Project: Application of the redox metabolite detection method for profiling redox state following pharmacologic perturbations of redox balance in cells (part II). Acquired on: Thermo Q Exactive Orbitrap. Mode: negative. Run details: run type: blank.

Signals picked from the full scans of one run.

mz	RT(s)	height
432.857	60	1.9e4
274.095	60	1.8e4
278.829	60	1.8e4
257.141	60	1.8e4
297.111	60	1.8e4
310.131	60	1.8e4
249.099	60	1.7e4
243.125	60	1.7e4
323.127	60	1.7e4
261.135	60	1.7e4
502.808	60	1.6e4
314.126	60	1.6e4
245.887	61	2.5e4
82.049	62	3.7e4
286.859	62	3.6e4
119.062	62	3.5e4
127.051	62	3.3e4
126.031	62	3.0e4
269.916	62	3.0e4
239.129	62	2.8e4
191.058	62	2.7e4
252.090	62	2.7e4
242.068	62	2.7e4
239.068	62	2.7e4
270.252	62	2.5e4
297.845	62	2.5e4
376.858	62	2.4e4
401.291	62	2.3e4
285.111	62	2.3e4
258.100	62	2.3e4
236.174	62	2.1e4
291.160	62	2.0e4
346.838	62	2.0e4
221.183	62	1.9e4
305.972	62	1.8e4
302.126	62	1.7e4
244.120	62	1.7e4
243.089	64	3.2e4
184.063	64	3.0e4
227.129	64	2.9e4
111.045	64	2.9e4
261.099	64	2.7e4
173.118	64	2.7e4
374.045	64	2.3e4
273.076	64	2.2e4
327.191	64	2.2e4
245.039	64	2.2e4
225.150	64	2.2e4
272.115	64	2.1e4
346.870	64	2.0e4
269.140	64	1.8e4
269.105	64	1.7e4
367.948	64	1.7e4
235.182	64	1.6e4
249.171	64	1.6e4
255.089	64	1.6e4
255.125	64	1.6e4
275.013	64	1.5e4
95.025	66	3.5e4
347.864	66	3.3e4
328.017	66	3.3e4
118.933	66	2.9e4
273.917	66	2.9e4
324.856	66	2.5e4
240.089	66	2.2e4
309.110	66	1.9e4
280.207	66	1.9e4
246.100	66	1.9e4
295.138	66	1.9e4
227.071	66	1.7e4
313.079	66	1.6e4
398.862	66	1.6e4
318.888	66	1.6e4
283.132	66	1.5e4
299.127	66	1.5e4
228.161	66	1.5e4
94.030	69	3.5e4
154.051	69	3.3e4
144.057	69	3.1e4
201.114	69	2.9e4
161.009	69	2.6e4
218.094	69	2.4e4
173.046	69	2.2e4
240.144	69	2.0e4
286.131	69	1.9e4
313.175	69	1.9e4
243.160	69	1.9e4
268.120	69	1.9e4
295.207	69	1.7e4
291.160	69	1.7e4
257.240	69	1.6e4
227.058	69	1.5e4
306.877	69	1.5e4
232.084	69	1.5e4
257.116	69	1.4e4
199.062	71	3.7e4
112.004	71	3.7e4
271.095	71	3.3e4
139.051	71	3.3e4
332.891	71	3.0e4
